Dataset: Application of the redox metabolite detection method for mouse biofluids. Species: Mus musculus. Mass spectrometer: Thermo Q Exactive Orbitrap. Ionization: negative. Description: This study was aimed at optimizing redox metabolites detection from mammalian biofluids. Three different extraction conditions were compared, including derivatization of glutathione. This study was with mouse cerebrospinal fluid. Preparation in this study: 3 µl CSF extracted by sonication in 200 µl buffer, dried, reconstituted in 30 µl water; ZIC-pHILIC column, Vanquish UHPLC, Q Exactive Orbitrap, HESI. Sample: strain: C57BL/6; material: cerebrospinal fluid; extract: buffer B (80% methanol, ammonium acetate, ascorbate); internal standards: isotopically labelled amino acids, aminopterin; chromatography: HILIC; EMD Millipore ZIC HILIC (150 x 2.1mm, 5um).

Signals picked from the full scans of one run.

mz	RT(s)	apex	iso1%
295.265	208	1.8e4	-
239.129	208	1.7e4	-
113.036	210	4.1e4	-
221.183	210	2.9e4	-
153.031	210	2.8e4	-
123.009	210	2.2e4	-
169.000	210	2.1e4	-
80.012	210	2.0e4	-
192.103	210	1.8e4	-
96.970	210	1.8e4	-
159.067	211	2.9e4	-
138.056	211	2.0e4	-
163.077	211	1.8e4	-
74.991	213	8.2e4	-
151.052	213	3.0e4	-
223.077	213	1.6e4	-
341.116	213	1.5e4	-
135.057	215	4.0e4	-
173.082	215	3.3e4	-
298.047	215	3.3e4	-
93.019	215	3.2e4	-
127.040	215	3.2e4	-
194.082	215	3.0e4	-
253.020	215	2.9e4	-
156.943	215	2.6e4	-
112.041	215	2.2e4	-
184.979	215	1.6e4	-
182.046	216	5.5e4	-
250.057	216	3.7e4	-
184.990	216	3.6e4	-
277.145	216	2.7e4	-
138.942	216	1.9e4	-
166.015	216	1.9e4	-
141.020	216	1.8e4	-
96.993	218	8.4e4	-
184.994	218	4.8e4	-
185.027	218	4.8e4	-
212.057	218	4.6e4	-
337.206	218	3.7e4	-
125.900	218	2.4e4	-
80.998	218	2.3e4	-
159.030	218	2.3e4	-
194.940	218	2.3e4	-
197.155	218	2.0e4	-
281.078	218	1.9e4	-
153.992	218	1.8e4	-
225.150	218	1.7e4	-
381.068	218	1.7e4	-
381.232	218	1.7e4	-
236.174	218	1.6e4	-
307.085	218	1.6e4	-
145.015	219	8.9e4	-
123.057	219	8.5e4	-
312.956	219	6.0e4	-
206.991	219	4.0e4	-
141.991	219	3.4e4	-
414.990	219	3.0e4	-
133.041	219	2.6e4	-
273.942	219	2.5e4	-
221.031	219	2.3e4	-
250.153	219	1.6e4	-
310.878	219	1.6e4	-
125.996	221	5.4e4	-
185.038	221	4.1e4	-
213.016	221	2.4e4	-
284.042	221	2.0e4	-
297.280	221	1.6e4	-
154.943	221	1.5e4	-
185.024	222	6.8e4	-
178.996	222	5.9e4	-
184.942	222	5.0e4	-
371.027	222	4.3e4	-
153.092	222	2.5e4	-
352.949	222	2.4e4	-
223.134	222	2.4e4	-
381.375	222	2.2e4	-
94.030	222	2.1e4	-
86.025	222	2.0e4	-
395.014	222	1.7e4	-
121.041	224	8.6e4	-
246.984	224	5.2e4	-
188.017	224	4.6e4	-
93.019	224	3.2e4	-
112.999	224	2.4e4	-
167.038	224	2.2e4	-
257.982	224	2.1e4	-
268.992	224	2.0e4	-
372.067	224	2.0e4	-
213.143	224	1.9e4	-
240.060	224	1.7e4	-
153.056	224	1.6e4	-
295.207	224	1.6e4	-
165.997	225	2.6e4	-
92.026	225	2.3e4	-
265.164	225	2.0e4	-
339.328	225	1.9e4	-
245.030	225	1.6e4	-
123.020	225	1.6e4	-
112.004	227	3.3e4	-
185.039	227	2.5e4	-
249.171	227	1.7e4	-
111.057	228	3.2e4	-
180.034	228	2.3e4	-
125.097	228	1.9e4	-
185.034	228	1.9e4	-
275.041	228	1.8e4	-
144.030	230	8.4e4	-
133.087	230	6.4e4	-
169.087	230	3.6e4	-
238.129	230	3.2e4	-
194.941	230	2.7e4	-
182.989	230	2.5e4	-
166.051	230	2.4e4	-
251.068	230	2.4e4	-
131.072	230	2.0e4	-
113.036	230	2.0e4	-
80.012	230	1.9e4	-
210.003	230	1.8e4	-
310.879	230	1.7e4	-
287.005	230	1.6e4	-
236.980	230	1.5e4	-
244.906	231	3.7e4	-
262.153	231	2.5e4	-
225.150	231	1.7e4	-
242.176	231	1.6e4	-
397.227	233	2.1e4	-
159.103	233	2.0e4	-
139.999	233	1.9e4	-
236.174	233	1.8e4	-
232.925	234	4.0e4	-
142.999	234	2.0e4	-
482.349	234	1.8e4	-
199.036	234	1.7e4	-
168.013	234	1.7e4	-
215.020	236	8.7e4	-
394.966	236	7.7e4	-
160.025	236	7.5e4	-
111.020	236	7.1e4	-
244.986	236	5.6e4	-
239.140	236	5.5e4	-
149.995	236	5.1e4	-
196.011	236	5.0e4	-
273.026	236	4.3e4	-
164.981	236	3.7e4	-
180.990	236	3.3e4	-
331.031	236	3.0e4	-
321.211	236	2.9e4	-
172.025	236	2.7e4	-
188.029	236	2.6e4	-
252.073	236	2.5e4	-
194.940	236	2.4e4	-
341.197	236	2.4e4	-
212.020	236	2.3e4	-
256.047	236	2.2e4	-
96.009	236	2.1e4	-
130.993	236	2.0e4	-
336.899	236	1.9e4	-
330.047	236	1.9e4	-
173.119	236	1.9e4	-
138.942	236	1.7e4	-
181.087	236	1.6e4	-
130.051	236	1.6e4	-
239.129	236	1.6e4	-
400.869	236	1.5e4	-
98.001	237	3.5e4	-
222.915	237	1.9e4	-
163.077	237	1.7e4	-
159.030	237	1.5e4	-
169.087	239	3.7e4	-
93.019	239	3.1e4	-
96.970	239	2.1e4	-
201.077	239	1.9e4	-
297.280	239	1.9e4	-
166.958	239	1.7e4	-
139.077	239	1.7e4	-
261.995	239	1.7e4	-
183.139	239	1.6e4	-
319.900	239	1.5e4	-
100.041	240	6.0e4	-
294.904	240	2.7e4	-
240.013	240	2.4e4	-
259.921	240	1.7e4	-
167.058	240	1.6e4	-
142.999	242	4.0e4	-
223.134	242	2.6e4	-
361.042	242	2.5e4	-
157.034	242	2.1e4	-
232.046	242	1.9e4	-
219.015	243	2.5e4	-
108.046	243	1.8e4	-
221.119	243	1.8e4	-
313.079	243	1.7e4	-
280.207	243	1.6e4	-
139.040	243	1.6e4	-
213.143	245	2.3e4	-
295.228	245	2.0e4	-
123.045	245	2.0e4	-
225.150	245	1.7e4	-
169.087	246	3.7e4	-
105.056	246	2.8e4	-
381.232	246	2.0e4	-
212.075	246	2.0e4	-
197.082	246	1.8e4	-
293.143	246	1.8e4	-
186.041	246	1.7e4	-
97.030	246	1.6e4	-
206.047	246	1.6e4	-
130.999	248	7.8e4	-
116.929	248	2.2e4	-
112.040	248	2.1e4	-
291.161	248	1.8e4	-
118.023	248	1.7e4	-
130.096	248	1.6e4	-
105.008	248	1.5e4	-
142.999	249	4.2e4	-
93.019	249	3.2e4	-
191.108	249	2.6e4	-
88.988	249	2.3e4	-
173.958	249	2.1e4	-
77.970	249	1.9e4	-
214.036	249	1.8e4	-
140.035	249	1.7e4	-
223.077	249	1.6e4	-
162.983	249	1.5e4	-
230.986	249	1.5e4	-
220.936	251	4.1e4	-
245.030	251	2.2e4	-
156.943	251	1.9e4	-
166.015	251	1.8e4	-
220.147	252	3.8e4	-
277.145	252	2.5e4	-
183.067	252	2.0e4	-
372.067	252	1.8e4	-
225.150	252	1.6e4	-
178.096	254	3.1e4	-
139.077	254	1.9e4	-
187.061	254	1.9e4	-
108.046	254	1.6e4	-
74.001	255	2.9e4	-
252.074	255	2.1e4	-
173.119	255	2.0e4	-
240.086	255	1.7e4	-
112.999	255	1.6e4	-
130.993	255	1.5e4	-
182.992	257	3.8e4	-
243.012	257	3.8e4	-
275.022	257	3.7e4	-
422.095	257	3.5e4	-
93.019	257	3.3e4	-
152.983	257	3.1e4	-
198.041	257	2.5e4	-
210.986	257	2.2e4	-
424.964	257	1.8e4	-
189.004	257	1.5e4	-
295.207	257	1.5e4	-
110.976	258	3.3e4	-
90.028	258	2.9e4	-
268.236	258	2.7e4	-
173.082	258	2.3e4	-
151.051	258	1.8e4	-
170.997	258	1.5e4	-
221.067	260	3.2e4	-
250.979	260	2.5e4	-
199.134	260	2.2e4	-
118.023	260	2.1e4	-
97.030	260	1.8e4	-
235.954	260	1.7e4	-
321.175	260	1.5e4	-
149.046	261	3.8e4	-
259.955	261	2.0e4	-
465.051	261	1.9e4	-
253.020	261	1.8e4	-
119.035	261	1.5e4	-
316.951	263	3.3e4	-
213.143	263	2.3e4	-
166.044	263	1.5e4	-
335.063	264	2.3e4	-
112.999	264	1.9e4	-
165.997	264	1.8e4	-
251.202	264	1.5e4	-
204.051	266	4.2e4	-
128.997	266	2.8e4	-
131.071	266	2.5e4	-
218.031	266	2.2e4	-
145.087	266	2.1e4	-
182.988	266	1.6e4	-
174.041	267	3.4e4	-
149.061	267	2.5e4	-
132.868	267	2.2e4	-
159.103	267	2.0e4	-
267.144	267	1.9e4	-
212.002	267	1.6e4	-
251.096	267	1.6e4	-
464.991	267	1.6e4	-
94.978	269	6.3e4	-
250.057	269	6.2e4	-
214.036	269	4.7e4	-
283.256	269	3.1e4	-
255.248	269	2.5e4	-
173.958	269	2.3e4	-
167.038	269	2.2e4	-
275.169	269	2.0e4	-
229.036	269	2.0e4	-
166.066	269	1.9e4	-
86.025	269	1.7e4	-
153.992	269	1.7e4	-
134.973	269	1.7e4	-
107.934	269	1.7e4	-
142.015	270	7.0e4	-
166.018	270	5.8e4	-
137.967	270	5.3e4	-
103.999	270	4.1e4	-
180.034	270	2.7e4	-
141.067	270	2.0e4	-
125.900	270	1.9e4	-
125.036	270	1.7e4	-
123.020	270	1.7e4	-
307.195	270	1.5e4	-
232.925	272	3.6e4	-
394.966	272	2.2e4	-
277.218	272	1.9e4	-
138.056	272	1.8e4	-
139.077	272	1.6e4	-
224.028	272	1.6e4	-
172.025	273	2.4e4	-
153.092	273	2.1e4	-
213.143	275	2.2e4	-
166.023	275	1.7e4	-
130.023	275	1.6e4	-
113.036	275	1.5e4	-
99.009	276	8.2e4	-
169.087	276	3.1e4	-
116.929	276	2.3e4	-
249.171	276	1.8e4	-
221.119	276	1.8e4	-
242.176	276	1.7e4	-
240.059	276	1.6e4	-
239.067	278	3.7e4	-
194.940	278	2.4e4	-
139.015	278	1.7e4	-
192.103	278	1.5e4	-
206.163	278	1.5e4	-
167.058	278	1.5e4	-
212.057	279	2.5e4	-
465.305	279	2.3e4	-
206.047	279	2.1e4	-
282.911	279	1.9e4	-
253.145	279	1.9e4	-
113.996	279	1.9e4	-
166.015	279	1.6e4	-
168.013	279	1.6e4	-
194.906	279	1.5e4	-
163.025	279	1.5e4	-
181.051	281	8.3e4	-
112.988	281	4.4e4	-
181.014	281	3.7e4	-
77.970	281	3.3e4	-
310.878	281	2.7e4	-
125.061	281	2.2e4	-
125.024	281	1.9e4	-
151.077	281	1.9e4	-
236.174	281	1.7e4	-
225.150	281	1.7e4	-
235.134	281	1.6e4	-
241.056	281	1.5e4	-
300.036	281	1.5e4	-
285.271	281	1.5e4	-
224.083	282	2.9e4	-
213.016	282	2.7e4	-
170.082	282	2.1e4	-
265.163	282	1.9e4	-
297.917	282	1.7e4	-
251.165	282	1.7e4	-
139.040	282	1.5e4	-
305.249	282	1.5e4	-
93.019	284	3.4e4	-
232.925	284	3.4e4	-
231.984	284	3.3e4	-
159.103	284	2.8e4	-
166.044	284	2.2e4	-
233.191	284	1.9e4	-
287.041	284	1.8e4	-
125.036	284	1.7e4	-
199.073	284	1.6e4	-
112.052	285	5.6e4	-
394.965	285	3.0e4	-
197.958	285	2.5e4	-
78.967	285	2.0e4	-
152.983	285	2.0e4	-
275.041	285	1.9e4	-
268.924	285	1.6e4	-
98.025	287	7.7e4	-
240.052	287	2.1e4	-
124.988	287	2.0e4	-
259.955	287	1.8e4	-
222.915	287	1.7e4	-
213.150	287	1.7e4	-
212.002	287	1.6e4	-
269.212	288	2.9e4	-
140.035	288	2.8e4	-
